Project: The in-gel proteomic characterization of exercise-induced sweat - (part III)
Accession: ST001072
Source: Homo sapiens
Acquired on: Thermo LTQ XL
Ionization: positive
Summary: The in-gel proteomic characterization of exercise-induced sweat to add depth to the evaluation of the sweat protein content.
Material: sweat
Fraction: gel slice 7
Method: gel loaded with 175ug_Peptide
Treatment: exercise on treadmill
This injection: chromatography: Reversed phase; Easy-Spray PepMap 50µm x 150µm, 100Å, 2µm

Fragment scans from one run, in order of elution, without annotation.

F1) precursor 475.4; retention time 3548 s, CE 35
376.2 : 1.000
457.2 : 0.051

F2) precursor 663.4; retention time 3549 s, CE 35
603.5 : 1.000
620.5 : 0.889
619.6 : 0.745
617.4 : 0.659
488.3 : 0.442
604.6 : 0.384
446.6 : 0.373
476.6 : 0.303
519.4 : 0.198
401.7 : 0.156
645.5 : 0.112
560.7 : 0.105
621.5 : 0.098
506.3 : 0.098
504.4 : 0.093
545.4 : 0.089
576.5 : 0.089
590.9 : 0.086
591.6 : 0.084
605.6 : 0.075
628.6 : 0.071

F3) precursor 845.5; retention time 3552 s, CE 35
595.4 : 1.000
507.3 : 0.722
773.5 : 0.537
567.4 : 0.476
419.3 : 0.418
611.4 : 0.417
523.4 : 0.323
463.4 : 0.303
733.4 : 0.274
479.3 : 0.231
639.4 : 0.230
596.5 : 0.205
435.4 : 0.193
774.5 : 0.193
375.4 : 0.192
331.1 : 0.145
508.4 : 0.143
315.2 : 0.125
612.5 : 0.119
551.4 : 0.115
287.2 : 0.105
734.5 : 0.076
464.4 : 0.069
568.4 : 0.063
391.3 : 0.061
359.4 : 0.055
420.3 : 0.053
271.3 : 0.052

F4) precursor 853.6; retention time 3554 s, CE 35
795.6 : 1.000
853.6 : 0.748
679.5 : 0.616
563.4 : 0.525
737.4 : 0.513
621.4 : 0.469
796.8 : 0.322
447.4 : 0.311
603.7 : 0.278
505.5 : 0.268
719.6 : 0.237
661.6 : 0.205
777.7 : 0.171
503.5 : 0.152
622.5 : 0.147
545.5 : 0.144
619.4 : 0.142
738.6 : 0.139
680.6 : 0.123
506.4 : 0.114
561.5 : 0.108
835.6 : 0.105
331.3 : 0.103
720.7 : 0.092
445.2 : 0.088
389.4 : 0.080
564.5 : 0.080
487.5 : 0.072

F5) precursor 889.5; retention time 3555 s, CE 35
551.3 : 1.000
817.6 : 0.745
871.3 : 0.713
639.5 : 0.563
777.7 : 0.456
552.6 : 0.425
795.7 : 0.398
554.4 : 0.358
611.3 : 0.346
450.5 : 0.332
403.3 : 0.272
524.2 : 0.258
804.4 : 0.257
845.0 : 0.252
692.6 : 0.248
635.7 : 0.240
833.1 : 0.237
683.7 : 0.235
835.8 : 0.228
758.4 : 0.219
435.1 : 0.212
656.5 : 0.212
374.9 : 0.211
641.0 : 0.207
497.3 : 0.202
345.5 : 0.181
721.5 : 0.164
315.3 : 0.157

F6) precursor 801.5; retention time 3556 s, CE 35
551.3 : 1.000
729.6 : 0.500
463.3 : 0.496
567.4 : 0.414
523.3 : 0.297
419.3 : 0.282
435.3 : 0.244
689.7 : 0.234
552.4 : 0.206
375.3 : 0.201
507.4 : 0.188
595.5 : 0.187
331.1 : 0.134
479.3 : 0.098
287.1 : 0.094
772.6 : 0.083
730.8 : 0.077
389.3 : 0.076
257.1 : 0.071
317.1 : 0.070
360.4 : 0.062
783.3 : 0.062
508.4 : 0.059
480.2 : 0.055
569.8 : 0.052
535.3 : 0.050
391.1 : 0.050
448.9 : 0.049

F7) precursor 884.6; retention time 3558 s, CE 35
430.1 : 1.000
644.8 : 0.668
795.8 : 0.389
867.7 : 0.362
303.4 : 0.336
784.3 : 0.263
823.7 : 0.238
587.6 : 0.232

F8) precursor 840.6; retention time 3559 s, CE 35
488.7 : 1.000
426.5 : 0.774
307.5 : 0.731
823.8 : 0.650
793.5 : 0.471
588.3 : 0.388
668.6 : 0.314
780.1 : 0.250

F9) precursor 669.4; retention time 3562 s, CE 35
419.2 : 1.000
597.5 : 0.978
557.4 : 0.896
331.3 : 0.532
435.2 : 0.477
243.2 : 0.428
287.1 : 0.316
391.3 : 0.276
271.1 : 0.259
347.3 : 0.242
463.2 : 0.216
315.3 : 0.211
420.4 : 0.206
375.4 : 0.197
199.1 : 0.193
558.5 : 0.163
598.4 : 0.149
257.2 : 0.124
556.7 : 0.122
229.2 : 0.092
303.1 : 0.092
345.3 : 0.084
359.5 : 0.082
213.2 : 0.068
288.2 : 0.066
332.3 : 0.065
227.1 : 0.056
215.2 : 0.055

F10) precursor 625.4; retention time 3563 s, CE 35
553.4 : 1.000
513.3 : 0.952
375.2 : 0.933
287.3 : 0.718
391.3 : 0.497
199.1 : 0.412
419.3 : 0.347
514.2 : 0.346
271.2 : 0.341
331.2 : 0.248
243.1 : 0.246
315.1 : 0.238
347.2 : 0.229
215.1 : 0.192
554.4 : 0.192
303.2 : 0.167
213.2 : 0.115
392.3 : 0.113
376.1 : 0.113
359.3 : 0.109
567.6 : 0.105
606.2 : 0.096
259.2 : 0.094
257.2 : 0.093
405.4 : 0.081
393.2 : 0.077
183.0 : 0.075
227.3 : 0.062

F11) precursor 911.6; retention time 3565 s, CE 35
853.7 : 1.000
911.9 : 0.828
679.6 : 0.544
737.6 : 0.464
505.6 : 0.386
795.7 : 0.334
777.7 : 0.325
854.8 : 0.322
621.2 : 0.321
835.7 : 0.292
563.2 : 0.274
719.6 : 0.250
447.4 : 0.201
561.5 : 0.198
738.6 : 0.189
603.6 : 0.187
836.7 : 0.172
661.5 : 0.143
778.8 : 0.137
619.5 : 0.135
622.1 : 0.132
604.6 : 0.131
852.6 : 0.114
677.5 : 0.112
796.7 : 0.108
564.7 : 0.108
545.5 : 0.108
564.0 : 0.106

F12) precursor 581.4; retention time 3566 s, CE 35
469.3 : 1.000
271.2 : 0.546
331.2 : 0.435
243.1 : 0.433
509.3 : 0.257
199.1 : 0.195
375.3 : 0.188
347.3 : 0.181
287.3 : 0.135
470.5 : 0.134
273.2 : 0.122
332.4 : 0.099
563.4 : 0.095
215.1 : 0.093
213.2 : 0.092
510.5 : 0.081
348.3 : 0.076
229.4 : 0.073
171.2 : 0.066
379.3 : 0.063
315.1 : 0.060
257.3 : 0.059
303.3 : 0.054
316.6 : 0.051
562.6 : 0.050
361.3 : 0.047
227.0 : 0.045
546.5 : 0.043

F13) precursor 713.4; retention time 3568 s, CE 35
463.3 : 1.000
641.4 : 0.404
375.2 : 0.356
331.2 : 0.295
287.1 : 0.284
601.5 : 0.271
479.3 : 0.264
435.2 : 0.247
507.5 : 0.208
391.2 : 0.152
243.3 : 0.148
271.1 : 0.115
464.4 : 0.112
419.4 : 0.102
359.3 : 0.083
315.3 : 0.080
508.4 : 0.073
642.5 : 0.070
376.3 : 0.066
317.3 : 0.064
694.4 : 0.062
347.4 : 0.052
655.2 : 0.047

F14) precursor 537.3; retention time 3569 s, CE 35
425.2 : 1.000
287.1 : 0.541
465.3 : 0.219
271.1 : 0.216
521.2 : 0.188
171.2 : 0.184
426.2 : 0.177
331.1 : 0.171
294.8 : 0.127
399.2 : 0.114
317.4 : 0.110
243.0 : 0.110
363.3 : 0.106
518.3 : 0.101
199.9 : 0.096
281.5 : 0.094
466.2 : 0.093
381.2 : 0.086
288.2 : 0.082
199.1 : 0.077
285.1 : 0.076
419.2 : 0.074
259.5 : 0.066
332.4 : 0.063
448.5 : 0.059
463.3 : 0.058
300.5 : 0.057
215.0 : 0.056

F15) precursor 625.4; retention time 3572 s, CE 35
513.3 : 1.000
375.2 : 0.843
287.2 : 0.360
391.3 : 0.282
315.3 : 0.237
271.3 : 0.219
553.5 : 0.216
419.3 : 0.184
331.4 : 0.147
199.1 : 0.127
359.4 : 0.116
303.3 : 0.115
607.5 : 0.109
552.5 : 0.101
259.2 : 0.095
257.3 : 0.091
555.0 : 0.090
347.3 : 0.088
514.4 : 0.086
376.1 : 0.084
215.0 : 0.080
272.5 : 0.058
336.4 : 0.054
493.3 : 0.054
243.1 : 0.053
304.2 : 0.049
230.3 : 0.048
288.4 : 0.047

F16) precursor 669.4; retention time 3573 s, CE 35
419.3 : 1.000
557.4 : 0.614
435.2 : 0.468
597.7 : 0.466
287.2 : 0.346
331.2 : 0.296
347.3 : 0.214
493.5 : 0.204
463.4 : 0.192
271.2 : 0.162
301.2 : 0.152
243.1 : 0.136
315.3 : 0.112
257.2 : 0.111
420.3 : 0.110
556.4 : 0.108
417.3 : 0.104
359.3 : 0.103
375.4 : 0.099
259.3 : 0.095
229.4 : 0.094
651.2 : 0.070
376.3 : 0.066
406.5 : 0.064
391.0 : 0.064
199.3 : 0.063
316.4 : 0.060
612.6 : 0.057

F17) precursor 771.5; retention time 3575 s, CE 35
685.5 : 1.000
686.6 : 0.319
645.5 : 0.207
507.5 : 0.188
419.3 : 0.145
523.4 : 0.131
551.4 : 0.107
331.1 : 0.088
699.4 : 0.086
480.4 : 0.085
434.9 : 0.081
271.2 : 0.070
375.3 : 0.053
463.4 : 0.048
287.4 : 0.043
315.4 : 0.042
479.3 : 0.040

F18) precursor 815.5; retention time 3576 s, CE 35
729.4 : 1.000
730.5 : 0.273
550.9 : 0.134
573.5 : 0.131
567.5 : 0.121
689.5 : 0.100
743.6 : 0.099
375.4 : 0.091
797.8 : 0.091
523.0 : 0.085
463.5 : 0.069
760.0 : 0.062
243.4 : 0.056
286.8 : 0.055
701.3 : 0.055
725.6 : 0.053
772.2 : 0.052
685.9 : 0.048
479.4 : 0.047
625.6 : 0.046
245.1 : 0.046
552.4 : 0.046
744.7 : 0.045

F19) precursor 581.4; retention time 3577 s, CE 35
469.4 : 1.000
331.3 : 0.826
375.2 : 0.396
509.4 : 0.394
199.0 : 0.318
470.3 : 0.237
243.2 : 0.198
256.9 : 0.180
347.1 : 0.167
563.4 : 0.162
214.6 : 0.143
315.0 : 0.136
525.4 : 0.131
361.3 : 0.130
330.7 : 0.123
200.0 : 0.115
562.7 : 0.109
303.1 : 0.098
271.1 : 0.097
348.9 : 0.089
499.4 : 0.082
410.9 : 0.079
301.2 : 0.074
287.2 : 0.063
392.4 : 0.063
510.2 : 0.059
215.2 : 0.050
225.2 : 0.049

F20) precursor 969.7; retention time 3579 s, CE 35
969.8 : 1.000
911.7 : 0.399
679.4 : 0.390
795.8 : 0.384
737.6 : 0.350
912.8 : 0.301
505.4 : 0.213
835.7 : 0.157
853.8 : 0.150
736.4 : 0.139
893.7 : 0.135
735.5 : 0.135
778.9 : 0.132
662.7 : 0.131
837.0 : 0.128
621.5 : 0.123
448.4 : 0.122
446.4 : 0.120
895.0 : 0.111
852.9 : 0.105
447.5 : 0.103
563.1 : 0.103
777.5 : 0.102
678.7 : 0.097
680.6 : 0.097
719.8 : 0.096
622.7 : 0.082
869.3 : 0.077

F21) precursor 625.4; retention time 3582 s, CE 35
513.4 : 1.000
375.4 : 0.918
287.2 : 0.822
391.2 : 0.695
553.5 : 0.616
607.5 : 0.477
419.3 : 0.411
243.0 : 0.396
271.1 : 0.361
199.2 : 0.270
554.5 : 0.230
273.1 : 0.215
537.8 : 0.194
347.1 : 0.171
393.3 : 0.169
227.3 : 0.124
514.2 : 0.123
331.2 : 0.114
570.6 : 0.114
392.1 : 0.112
232.2 : 0.109
259.2 : 0.109
580.4 : 0.103
404.4 : 0.101
402.6 : 0.095
384.4 : 0.092
185.9 : 0.090
283.6 : 0.088

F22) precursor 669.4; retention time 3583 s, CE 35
419.3 : 1.000
435.3 : 0.560
331.3 : 0.526
271.2 : 0.462
597.3 : 0.425
557.3 : 0.369
243.2 : 0.310
463.4 : 0.294
287.2 : 0.287
347.1 : 0.252
391.4 : 0.245
598.3 : 0.162
611.6 : 0.156
227.3 : 0.142
315.2 : 0.130
257.0 : 0.127
340.5 : 0.124
359.2 : 0.116
303.4 : 0.106
420.4 : 0.099
215.1 : 0.096
558.0 : 0.094
229.4 : 0.084
465.8 : 0.083
317.2 : 0.081
332.4 : 0.080
375.4 : 0.080
449.4 : 0.080

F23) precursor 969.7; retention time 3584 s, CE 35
970.0 : 1.000
737.7 : 0.641
893.8 : 0.459
505.5 : 0.402
913.1 : 0.375
949.4 : 0.353
563.4 : 0.325
679.9 : 0.315
777.7 : 0.279
836.7 : 0.274
853.8 : 0.268
679.1 : 0.246
564.5 : 0.226
950.9 : 0.199
622.5 : 0.198
951.6 : 0.191
737.0 : 0.184
327.2 : 0.179
445.4 : 0.154
506.3 : 0.152
835.3 : 0.144
677.2 : 0.136
621.7 : 0.128
735.6 : 0.128
911.8 : 0.116
661.5 : 0.112
869.8 : 0.111
487.4 : 0.102

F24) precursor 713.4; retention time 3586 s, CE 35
463.1 : 1.000
641.5 : 0.593
601.3 : 0.546
479.2 : 0.545
287.1 : 0.441
375.4 : 0.422
507.4 : 0.346
695.6 : 0.327
315.3 : 0.312
419.4 : 0.308
391.1 : 0.246
626.3 : 0.180
435.4 : 0.171
303.2 : 0.159
271.2 : 0.144
332.3 : 0.130
301.3 : 0.124
359.3 : 0.110
242.9 : 0.096
389.5 : 0.089
347.2 : 0.086
697.7 : 0.085
597.1 : 0.081
464.1 : 0.080
682.0 : 0.078
333.4 : 0.076
624.7 : 0.073
227.3 : 0.069

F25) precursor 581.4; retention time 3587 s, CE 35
469.4 : 1.000
331.2 : 0.638
243.1 : 0.478
271.4 : 0.398
562.5 : 0.297
470.5 : 0.266
272.3 : 0.259
287.2 : 0.241
509.3 : 0.229
510.3 : 0.219
563.4 : 0.193
332.2 : 0.162
213.0 : 0.160
375.4 : 0.156
229.2 : 0.138
405.4 : 0.121
347.5 : 0.120
315.3 : 0.100
198.7 : 0.098
451.8 : 0.095
361.5 : 0.085
472.5 : 0.078
407.5 : 0.071
412.0 : 0.071
326.9 : 0.067
325.8 : 0.067
446.3 : 0.066
521.1 : 0.065

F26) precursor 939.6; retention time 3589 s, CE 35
893.7 : 1.000
894.8 : 0.458
893.1 : 0.185
836.7 : 0.138
835.6 : 0.133
562.5 : 0.054
921.2 : 0.043

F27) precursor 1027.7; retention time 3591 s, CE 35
1027.8 : 1.000
835.7 : 0.545
621.6 : 0.497
853.9 : 0.458
679.5 : 0.452
970.9 : 0.381
969.9 : 0.345
894.8 : 0.336
737.5 : 0.321
505.5 : 0.310
563.6 : 0.290
909.8 : 0.238
952.0 : 0.235
603.7 : 0.196
854.8 : 0.167
911.9 : 0.162
794.2 : 0.158
950.9 : 0.156
893.8 : 0.153
719.6 : 0.152
503.5 : 0.140
387.3 : 0.130
910.9 : 0.126
331.4 : 0.122
952.8 : 0.117
677.6 : 0.115
892.3 : 0.105
619.6 : 0.105

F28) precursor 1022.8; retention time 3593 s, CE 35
1005.2 : 1.000
950.8 : 0.591
614.7 : 0.469
657.2 : 0.404
762.6 : 0.402
685.9 : 0.332
523.8 : 0.258
407.1 : 0.197
755.0 : 0.185
960.7 : 0.164
392.1 : 0.163

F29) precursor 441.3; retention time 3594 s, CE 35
423.4 : 1.000
315.3 : 0.639
172.3 : 0.345
397.3 : 0.325
347.3 : 0.257
171.0 : 0.211
267.5 : 0.192
256.0 : 0.157
327.4 : 0.147
281.5 : 0.136
422.3 : 0.125

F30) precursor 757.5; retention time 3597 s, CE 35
685.4 : 1.000
419.4 : 0.992
479.6 : 0.911
507.4 : 0.884
287.1 : 0.705
523.3 : 0.662
331.0 : 0.608
646.5 : 0.604
645.7 : 0.597
738.7 : 0.575
463.3 : 0.436
376.5 : 0.411
375.3 : 0.406
435.5 : 0.391
551.6 : 0.379
315.3 : 0.325
508.5 : 0.303
710.5 : 0.264
644.9 : 0.233
271.0 : 0.190
730.3 : 0.187
502.0 : 0.182
405.3 : 0.168
686.6 : 0.153
722.1 : 0.152
273.2 : 0.141
637.3 : 0.136
641.8 : 0.130

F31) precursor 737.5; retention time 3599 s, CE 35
627.7 : 1.000
537.6 : 0.916
576.4 : 0.861
663.5 : 0.797
719.1 : 0.782
505.5 : 0.771
679.6 : 0.607
478.5 : 0.379
487.5 : 0.331
604.4 : 0.317
700.8 : 0.309
518.7 : 0.304
389.4 : 0.298
536.6 : 0.284
593.8 : 0.283
602.9 : 0.226
411.3 : 0.169
720.4 : 0.152
667.5 : 0.135

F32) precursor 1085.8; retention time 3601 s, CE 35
1085.9 : 1.000
795.6 : 0.317
1028.8 : 0.296
1009.8 : 0.279
853.9 : 0.236
1027.8 : 0.204
621.6 : 0.200
737.7 : 0.198
835.7 : 0.180
969.8 : 0.178
893.8 : 0.159
912.8 : 0.136
1010.9 : 0.135
719.6 : 0.134
677.5 : 0.132
679.8 : 0.130
951.7 : 0.130
952.7 : 0.124
777.6 : 0.119
735.3 : 0.102
619.4 : 0.101
793.6 : 0.084
854.9 : 0.081
563.4 : 0.076
603.4 : 0.075
679.1 : 0.071
661.7 : 0.071
970.8 : 0.068

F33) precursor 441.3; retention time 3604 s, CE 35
315.2 : 1.000
423.4 : 0.158
369.5 : 0.128
395.6 : 0.125
422.6 : 0.114
424.1 : 0.111
329.1 : 0.092
376.9 : 0.091
302.6 : 0.088
186.9 : 0.058
414.4 : 0.058
327.3 : 0.057
393.2 : 0.042

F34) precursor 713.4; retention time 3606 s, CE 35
601.3 : 1.000
375.4 : 0.467
463.3 : 0.397
464.6 : 0.359
486.2 : 0.356
641.4 : 0.301
625.3 : 0.239
655.5 : 0.224
695.2 : 0.188
257.1 : 0.164
441.8 : 0.163
331.3 : 0.160
419.3 : 0.151
686.2 : 0.137
261.4 : 0.135
435.2 : 0.134
403.2 : 0.122
677.5 : 0.111
479.2 : 0.105
480.3 : 0.101
359.3 : 0.098
410.9 : 0.097
642.2 : 0.097
288.2 : 0.090
301.3 : 0.089
465.5 : 0.085
287.3 : 0.072
531.5 : 0.069

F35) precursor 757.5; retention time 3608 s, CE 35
507.5 : 1.000
739.0 : 0.408
403.2 : 0.382
391.1 : 0.347
262.3 : 0.283
331.5 : 0.241
435.4 : 0.235
508.4 : 0.191
740.6 : 0.169
635.1 : 0.150
523.3 : 0.141
588.7 : 0.140
713.5 : 0.136
373.2 : 0.132
625.5 : 0.121
639.5 : 0.119
681.5 : 0.118
741.3 : 0.117
494.1 : 0.112
271.2 : 0.112
303.1 : 0.107
711.6 : 0.106
359.3 : 0.098
480.3 : 0.097
539.5 : 0.095
419.2 : 0.090
645.6 : 0.090
347.3 : 0.090

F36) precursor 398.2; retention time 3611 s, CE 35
379.4 : 1.000
383.3 : 0.723
380.2 : 0.464
382.4 : 0.434
371.2 : 0.298
327.3 : 0.287
314.5 : 0.266
354.1 : 0.266
213.0 : 0.217
370.2 : 0.216
381.5 : 0.186
254.1 : 0.186
326.3 : 0.165
352.7 : 0.160
183.2 : 0.126
339.3 : 0.126
342.3 : 0.121
387.4 : 0.121
245.2 : 0.116
244.1 : 0.115
356.4 : 0.114
365.6 : 0.097
355.4 : 0.093
313.6 : 0.093
345.2 : 0.083
232.8 : 0.082
246.4 : 0.079
283.3 : 0.068

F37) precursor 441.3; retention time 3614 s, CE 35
315.3 : 1.000
423.3 : 0.716
413.2 : 0.475
424.2 : 0.404
421.2 : 0.274
422.5 : 0.270
396.5 : 0.219
397.4 : 0.205
171.1 : 0.171
383.7 : 0.162
401.6 : 0.138
199.0 : 0.126
426.5 : 0.118
412.6 : 0.112
285.9 : 0.105
427.4 : 0.092
361.3 : 0.092
323.3 : 0.091
271.4 : 0.084
328.9 : 0.082
245.3 : 0.080
241.4 : 0.080
377.1 : 0.074
395.2 : 0.073
321.8 : 0.071
345.1 : 0.070
407.7 : 0.065
136.4 : 0.064

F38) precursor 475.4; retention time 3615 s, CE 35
376.4 : 1.000
457.5 : 0.113
456.7 : 0.101

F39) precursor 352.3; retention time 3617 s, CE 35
311.0 : 1.000
329.0 : 0.469
334.2 : 0.327
335.1 : 0.308
333.2 : 0.107
306.2 : 0.107
296.3 : 0.099
338.2 : 0.095
312.3 : 0.092
323.4 : 0.073
281.0 : 0.063
325.4 : 0.057
335.7 : 0.054
281.9 : 0.051
307.8 : 0.050
316.5 : 0.049
324.4 : 0.048
212.0 : 0.047
265.1 : 0.043
278.5 : 0.042
111.2 : 0.040

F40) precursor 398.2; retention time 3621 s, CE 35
379.3 : 1.000
383.2 : 0.719
380.2 : 0.686
370.2 : 0.212
371.3 : 0.181
382.5 : 0.181
315.7 : 0.136
342.3 : 0.116
343.1 : 0.114
323.4 : 0.110
354.2 : 0.110
341.2 : 0.101
189.4 : 0.093
353.3 : 0.092
381.3 : 0.091
215.1 : 0.089
272.2 : 0.088
262.3 : 0.084
168.8 : 0.082
311.4 : 0.077
244.2 : 0.075
361.7 : 0.072
292.1 : 0.071
310.2 : 0.070
308.4 : 0.069
192.2 : 0.067
356.1 : 0.067
369.0 : 0.064

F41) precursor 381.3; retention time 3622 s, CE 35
363.3 : 1.000
362.5 : 0.548
235.1 : 0.173
364.3 : 0.152
337.3 : 0.136
195.1 : 0.135
309.0 : 0.116
283.2 : 0.112
344.6 : 0.110
367.5 : 0.108
313.1 : 0.104
289.1 : 0.089
253.6 : 0.087
353.3 : 0.086
307.4 : 0.085
269.4 : 0.085
301.4 : 0.084
365.0 : 0.082
336.3 : 0.081
173.3 : 0.079
333.2 : 0.078
361.1 : 0.072
352.7 : 0.062
280.9 : 0.061
265.3 : 0.059
169.1 : 0.059
297.1 : 0.059
267.3 : 0.056

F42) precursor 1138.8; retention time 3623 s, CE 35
1120.4 : 1.000
1102.4 : 0.471
418.0 : 0.401
1098.7 : 0.388
666.3 : 0.264
1092.9 : 0.223
1065.1 : 0.195
657.6 : 0.179
632.2 : 0.176
1094.9 : 0.175
960.2 : 0.172
1059.0 : 0.161
804.6 : 0.142
945.2 : 0.136
1060.8 : 0.134
1111.1 : 0.123
1038.6 : 0.110
498.0 : 0.110
1085.3 : 0.104
1096.8 : 0.104
717.6 : 0.101
1008.9 : 0.078
715.3 : 0.076
472.3 : 0.072
1044.8 : 0.071
1092.2 : 0.061
721.9 : 0.053
921.4 : 0.051

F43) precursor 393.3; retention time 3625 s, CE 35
376.3 : 1.000
375.2 : 0.205
349.1 : 0.068
374.3 : 0.067
373.1 : 0.054
365.2 : 0.054
347.3 : 0.046
337.2 : 0.043
361.3 : 0.041

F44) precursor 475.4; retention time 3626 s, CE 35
376.3 : 1.000
457.3 : 0.159
456.5 : 0.088
458.5 : 0.059
475.5 : 0.053

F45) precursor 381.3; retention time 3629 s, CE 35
363.1 : 1.000
353.3 : 0.364
354.1 : 0.257
305.3 : 0.229
345.2 : 0.213
316.9 : 0.147
364.0 : 0.142
313.5 : 0.138
163.3 : 0.131
311.7 : 0.124
325.2 : 0.123
308.8 : 0.114
335.4 : 0.101
294.1 : 0.098
351.2 : 0.093
263.2 : 0.090
212.8 : 0.085
339.2 : 0.083
165.2 : 0.080
167.3 : 0.078
307.5 : 0.076
301.1 : 0.073
184.9 : 0.072
280.4 : 0.065
337.3 : 0.060
215.0 : 0.060
251.0 : 0.058
365.1 : 0.058

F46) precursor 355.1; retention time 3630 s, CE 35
267.1 : 1.000
337.1 : 0.218
284.9 : 0.210
336.1 : 0.116
339.1 : 0.110
326.1 : 0.090
295.3 : 0.072
327.3 : 0.066
318.6 : 0.051
199.2 : 0.047
314.1 : 0.040

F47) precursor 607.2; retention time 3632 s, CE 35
513.4 : 1.000
589.4 : 0.785
588.5 : 0.632
587.2 : 0.322
317.1 : 0.210
579.6 : 0.193
562.3 : 0.192
553.3 : 0.185
545.9 : 0.113
542.5 : 0.111
570.2 : 0.109
578.9 : 0.101
563.5 : 0.095
380.8 : 0.093
356.7 : 0.090
561.2 : 0.087
397.2 : 0.085
590.3 : 0.082
477.4 : 0.078
533.0 : 0.077
399.5 : 0.077
564.8 : 0.075
346.9 : 0.065
523.0 : 0.063
451.2 : 0.061
519.3 : 0.059
543.5 : 0.057
520.7 : 0.056

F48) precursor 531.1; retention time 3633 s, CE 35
513.2 : 1.000
512.4 : 0.239
437.4 : 0.060
503.1 : 0.057
487.2 : 0.056
511.2 : 0.056
502.2 : 0.047
486.4 : 0.046
431.6 : 0.042

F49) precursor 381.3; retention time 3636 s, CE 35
363.2 : 1.000
353.3 : 0.297
340.1 : 0.189
335.1 : 0.142
364.3 : 0.137
361.1 : 0.124
281.4 : 0.117
362.5 : 0.115
338.9 : 0.112
323.3 : 0.107
337.2 : 0.092
265.9 : 0.083
311.2 : 0.082
293.2 : 0.075
307.2 : 0.070
310.0 : 0.063
325.8 : 0.063
352.4 : 0.062
321.2 : 0.059
277.2 : 0.056
267.7 : 0.053
365.4 : 0.052
381.0 : 0.051
317.4 : 0.051
328.2 : 0.050
349.2 : 0.046
120.7 : 0.045
333.2 : 0.043

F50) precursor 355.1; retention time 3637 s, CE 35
267.0 : 1.000
337.3 : 0.233
284.9 : 0.182
327.3 : 0.109
336.3 : 0.101
319.2 : 0.071
338.7 : 0.064
295.3 : 0.049
309.2 : 0.047
326.2 : 0.044

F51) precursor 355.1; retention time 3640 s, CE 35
267.1 : 1.000
336.5 : 0.165
337.3 : 0.134
327.2 : 0.104
285.0 : 0.085
311.1 : 0.057
269.2 : 0.054
338.5 : 0.042
291.1 : 0.040
308.8 : 0.040
